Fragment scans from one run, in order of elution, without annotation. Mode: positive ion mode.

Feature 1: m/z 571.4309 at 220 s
No.  m/e  RelativeIntensity
1  571.4256  100
2  562.9133  21
3  413.2646  13
4  133.0829  5
5  341.3376  3
6  221.1377  3
7  89.0591  3
8  177.1100  2
9  563.4279  2
10  436.7706  2
11  243.1513  1
12  385.3713  1
13  59.0617  1
14  199.1224  1
15  445.2508  1
16  553.4284  1
17  428.2596  1
18  441.2819  1
19  527.2213  1
20  503.2950  1
21  71.0865  1
22  429.2477  1
23  85.1034  1
24  123.0794  1
25  554.4582  1
26  155.0991  1
27  122.0708  1
28  301.1324  1

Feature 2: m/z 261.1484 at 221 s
No.  m/e  RelativeIntensity
1  98.9755  100
2  140.0020  64
3  159.9984  44
4  158.9940  44
5  99.9816  41
6  160.0429  37
7  142.0309  30
8  159.0006  23
9  141.0045  22
10  244.1848  19
11  226.1433  19
12  200.9509  12
13  160.0042  10
14  147.1161  10
15  59.0676  6
16  191.0899  6
17  184.1037  6

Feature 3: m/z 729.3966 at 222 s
No.  m/e  RelativeIntensity
1  729.3943  100
2  711.4448  6
3  476.2717  6
4  712.5690  6
5  712.6010  5
6  59.0628  3
7  570.4594  3
8  712.5286  3
9  694.4762  3
10  371.1500  3
11  546.4177  2
12  184.0740  2
13  720.9634  2
14  673.3873  2
15  59.0670  1
16  339.3387  1
17  339.2477  1
18  667.2828  1

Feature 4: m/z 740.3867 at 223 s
No.  m/e  RelativeIntensity
1  740.3890  100
2  88.1130  13
3  382.2953  3
4  414.2726  2
5  557.4744  2
6  722.5445  1
7  722.6470  1
8  184.0797  1
9  381.3044  1
10  557.4962  1
11  381.2897  1
12  219.1838  1
13  381.2666  1

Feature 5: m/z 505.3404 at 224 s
No.  m/e  RelativeIntensity
1  496.8708  100
2  505.3366  75
3  133.0847  24
4  177.1137  22
5  362.2263  19
6  59.0606  15
7  89.0608  13
8  370.7339  10
9  221.1364  9
10  488.3737  9
11  495.3034  8
12  503.2999  6
13  503.3221  6
14  464.4214  6
15  459.2952  6
16  353.2194  5
17  57.0727  5
18  102.0695  4
19  371.2199  3
20  243.1432  3
21  385.3755  3

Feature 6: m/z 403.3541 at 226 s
No.  m/e  RelativeIntensity
1  403.3488  100
2  386.3355  20
3  368.3245  18
4  294.2850  11
5  385.3352  5
6  276.2771  4
7  367.3186  2
8  301.1411  1
9  149.1295  1
10  95.0840  1
11  135.1204  1
12  343.2598  1
13  312.2955  1
14  121.0994  1
15  59.0622  1
16  160.1180  1
17  280.9280  1
18  148.1171  1
19  147.1093  1
20  136.1186  1
21  125.1058  1
22  219.2084  1
23  122.1044  1
24  343.2755  1
25  177.1212  1
26  158.1058  1
27  207.2176  1
28  293.2807  1

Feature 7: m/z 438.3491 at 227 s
No.  m/e  RelativeIntensity
1  438.3547  100
2  397.2907  84
3  378.1317  32
4  337.2377  22
5  149.0238  18
6  173.0398  17
7  421.3111  12
8  393.2844  11
9  150.0288  10
10  239.1547  10
11  239.1364  9
12  393.3018  8
13  378.2909  7
14  262.0522  7
15  421.3517  7
16  421.3638  7
17  155.0320  7
18  285.1677  6
19  397.3234  5
20  151.0434  5
21  420.3821  5
22  184.0732  5
23  151.0286  4
24  262.0379  4
25  337.2575  4
26  234.2057  4
27  392.2773  3
28  337.1149  3

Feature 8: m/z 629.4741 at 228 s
No.  m/e  RelativeIntensity
1  629.4770  100
2  59.0620  10
3  356.0727  5
4  413.2653  4
5  239.1499  3
6  569.1987  3
7  371.1005  2
8  355.0963  2
9  88.1112  2
10  612.3677  2
11  569.3318  2
12  430.0922  2
13  414.2615  1
14  355.0649  1
15  507.3599  1
16  119.0882  1
17  454.3527  1
18  446.1318  1
19  239.1695  1
20  223.0619  1
21  446.1124  1

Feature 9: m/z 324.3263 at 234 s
No.  m/e  RelativeIntensity
1  324.3235  100
2  149.0224  34
3  279.1588  27
4  205.0850  14
5  223.1066  4
6  282.1824  3
7  279.0986  3
8  241.1261  2
9  306.2525  1
10  223.1502  1
11  307.1809  1
12  265.1508  1
13  139.0184  1
14  181.1326  1
15  181.0615  1
16  241.1468  1
17  121.0249  1
18  155.0109  1
19  113.0573  1
20  115.0767  1
21  307.2572  1
22  86.0967  1
23  88.1117  1
24  264.1612  1
25  222.1269  1

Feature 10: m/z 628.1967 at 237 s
No.  m/e  RelativeIntensity
1  371.1017  100
2  355.0693  95
3  628.1957  92
4  445.1192  33
5  223.0637  23
6  341.0158  18
7  281.0488  17
8  266.9983  17
9  429.0888  16
10  297.0830  9
11  593.1686  8
12  611.1724  7
13  207.0307  5
14  241.0722  4
15  238.1530  3
16  324.9916  2
17  453.3639  2
18  389.1138  2

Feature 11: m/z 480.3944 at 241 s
No.  m/e  RelativeIntensity
1  480.3963  100
2  88.1128  78
3  89.1157  31
4  167.9940  3
5  90.1192  3
6  462.2492  3
7  392.2883  2
8  90.0931  2
9  89.0722  2
10  149.0252  2

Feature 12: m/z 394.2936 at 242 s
No.  m/e  RelativeIntensity
1  394.2912  100
2  151.0281  97
3  150.0265  79
4  149.0227  61
5  152.0303  34
6  169.0377  14
7  282.1693  12
8  281.1628  11
9  168.0361  10
10  170.0401  7
11  167.0337  5
12  71.0863  5
13  57.0715  3
14  113.1310  3
15  263.1534  3
16  114.1347  3
17  72.0910  3
18  280.1614  2
19  262.1548  2
20  122.0332  2
21  121.0267  2

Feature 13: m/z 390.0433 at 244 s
No.  m/e  RelativeIntensity
1  149.0233  100
2  167.0334  54
3  279.1599  46
4  373.3290  28
5  311.2943  19
6  355.2896  15
7  261.1483  14
8  113.1352  12
9  373.2136  9
10  372.3164  9
11  355.1838  7
12  355.3152  7
13  129.0549  5
14  71.0874  4
15  57.0734  4
16  131.0595  4
17  355.2621  4
18  111.0465  4
19  355.3309  4
20  355.2462  3
21  112.0493  3
22  373.2958  3
23  227.1300  3
24  113.0516  3
25  95.0854  2
26  373.1816  2
27  355.0863  2
28  263.2736  2

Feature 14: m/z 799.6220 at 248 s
No.  m/e  RelativeIntensity
1  391.2856  100
2  392.2894  97
3  149.0230  27
4  279.1600  10
5  167.0337  9
6  150.0269  6
7  280.1631  5
8  261.1489  5
9  409.3145  4
10  408.3121  4
11  113.1330  3
12  781.5321  3
13  262.1519  2
14  640.5044  2

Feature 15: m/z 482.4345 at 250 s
No.  m/e  RelativeIntensity
1  482.4279  100
2  441.3359  18
3  59.0634  11
4  465.3884  7
5  414.2705  6
6  441.2926  5
7  391.2994  4
8  447.3691  4
9  465.4247  3
10  283.1743  3
11  447.3862  3
12  88.1123  3
13  341.3021  3
14  424.3889  3
15  133.0854  2
16  184.0778  2
17  464.2455  2
18  441.3059  2
19  424.3740  2
20  169.9885  2
21  204.1244  2
22  413.2611  1
23  210.1475  1
24  204.1063  1
25  159.1033  1
26  465.3268  1
27  447.3069  1
28  168.9980  1

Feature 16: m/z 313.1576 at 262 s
No.  m/e  RelativeIntensity
1  149.0229  100
2  91.0548  81
3  205.0840  32
4  239.0748  9
5  296.2180  5
6  254.1528  4
7  271.9333  4
8  296.1916  3
9  212.0954  3
10  65.0397  3
11  295.1958  3

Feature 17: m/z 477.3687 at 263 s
No.  m/e  RelativeIntensity
1  477.3657  100
2  59.0631  17
3  436.3129  5
4  301.1425  5
5  86.0707  5
6  460.2984  4
7  167.0396  4
8  149.0202  3
9  417.2530  3
10  389.2040  2
11  372.9496  2
12  459.2743  2
13  197.0798  2
14  417.0007  2
15  417.3092  2
16  394.1748  2
17  371.0990  2
18  311.2074  2
19  291.2190  2
20  265.1659  1
21  88.1137  1
22  460.2744  1
23  417.2847  1
24  377.2707  1
25  310.1190  1
26  417.1881  1
27  391.2799  1
28  87.0750  1

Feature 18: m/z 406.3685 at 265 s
No.  m/e  RelativeIntensity
1  406.3727  100
2  149.0260  34
3  389.2650  19
4  59.0628  16
5  294.1828  13
6  346.1354  11
7  85.1007  11
8  88.1092  9
9  323.1428  7
10  57.0755  6
11  71.0932  3
12  263.1355  3
13  99.0458  2

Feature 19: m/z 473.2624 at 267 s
No.  m/e  RelativeIntensity
1  473.2682  100
2  413.2677  43
3  59.0624  14
4  301.1364  7
5  456.3554  3
6  415.2823  2
7  350.9460  2
8  414.2728  2
9  237.1048  2
10  414.2987  2
11  195.0658  1
12  102.1287  1
13  387.9298  1
14  377.1336  1
15  83.0615  1

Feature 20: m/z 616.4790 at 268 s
No.  m/e  RelativeIntensity
1  616.4780  100
2  483.3700  55
3  581.4417  53
4  411.3484  29
5  343.2102  20
6  227.1271  14
7  279.1559  8
8  599.4622  5
9  171.1027  4
10  511.4164  3
11  205.0856  3
12  149.0219  3
13  239.2329  3
14  599.4160  2
15  453.4005  2
16  338.3430  1
17  481.8482  1
18  313.2822  1

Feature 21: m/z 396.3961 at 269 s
No.  m/e  RelativeIntensity
1  59.0632  100
2  396.3983  99
3  379.3322  6
4  338.3464  5
5  379.3006  2
6  88.1193  2
7  351.3359  2

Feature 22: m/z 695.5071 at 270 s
No.  m/e  RelativeIntensity
1  695.5120  100
2  580.5372  16
3  636.4369  16
4  512.4353  8
5  512.4632  3
6  413.2623  3
7  219.1808  1
8  636.4903  1
9  693.2997  1
10  677.5032  1
11  693.3165  1
12  580.5029  1
13  253.2502  1

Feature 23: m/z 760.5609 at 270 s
No.  m/e  RelativeIntensity
1  742.5181  100
2  184.0728  84
3  601.4899  78
4  309.2423  23
5  743.4797  20
6  337.2748  20
7  339.2879  18
8  311.2619  15
9  583.4817  11
10  619.5011  11
11  725.5057  9
12  335.2526  9
13  724.4700  7
14  339.3120  6
15  393.3022  6
16  437.3317  6
17  724.5020  6
18  363.2843  6
19  361.2692  6
20  461.3574  5
21  341.3065  5
22  482.3562  5
23  477.3583  5
24  619.5248  4

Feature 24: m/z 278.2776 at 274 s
No.  m/e  RelativeIntensity
1  149.0227  100
2  205.0858  36
3  158.0121  32
4  98.9751  12
5  218.0357  7
6  261.2360  6
7  121.0283  5
8  243.1242  5
9  218.0718  4
10  159.0307  3
11  236.1700  3
12  194.1257  3
13  243.1694  2
14  260.1722  2

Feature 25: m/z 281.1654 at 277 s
No.  m/e  RelativeIntensity
1  151.0281  100
2  150.0262  80
3  149.0228  49
4  281.1645  27
5  207.0904  15
6  206.0880  8
7  121.0290  5
8  122.0308  4
9  205.0848  3
10  127.0851  2

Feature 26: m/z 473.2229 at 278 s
No.  m/e  RelativeIntensity
1  417.1590  100
2  473.2221  58
3  147.0195  11
4  361.0993  10
5  361.1907  7
6  165.0302  4
7  305.0363  4
8  229.0023  3
9  147.1163  3
10  210.9890  2

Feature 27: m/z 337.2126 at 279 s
No.  m/e  RelativeIntensity
1  59.0623  100
2  337.2156  69
3  277.1581  3
4  279.0840  2

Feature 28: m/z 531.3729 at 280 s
No.  m/e  RelativeIntensity
1  531.3674  100
2  59.0640  20
3  496.3867  11
4  141.1029  8

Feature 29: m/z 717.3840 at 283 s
No.  m/e  RelativeIntensity
1  717.3798  100
2  97.0763  27
3  184.0719  5
4  554.4609  3
5  576.4735  2
6  643.2908  2
7  575.3216  2
8  700.5438  2
9  468.3804  1
10  559.3281  1
11  576.5043  1
12  699.4727  1
13  699.5038  1
14  699.5523  1
15  682.5244  1
16  659.2540  1
17  293.1792  1
18  602.5245  1
19  530.3195  1
20  265.2727  1
21  384.2579  1
22  671.4813  1

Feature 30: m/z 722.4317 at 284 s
No.  m/e  RelativeIntensity
1  722.4302  100
2  621.3120  31
3  102.1282  23
4  184.0731  2
5  509.1841  2
6  565.2464  2
7  101.1079  1
8  496.3400  1

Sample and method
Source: Homo sapiens
Study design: Lipidomics of HuH-7_Lok liver cell lines with stable overexpression or shRNA knockdown of NAFLD-associated genes such as PNPLA3, GCKR, PPP1R3B and TM6SF2. All cells were loaded with oleate-BSA before collection. The design compares modified lines with vector or non-targeting controls.
Material: HuH-7_Lok liver cell line cells
Treatment: BSA-oleate
Dose: 200 µM oleate for 24 h
Strain: HuH-7_Lok
Medium: delipidated serum DMEM
Genotype: non-targeting shRNA control
Project: Metabolomics Workbench ST000679 - GNPS - Functional genomics study on Non Alcoholic fatty liver disease (NAFLD) - part II
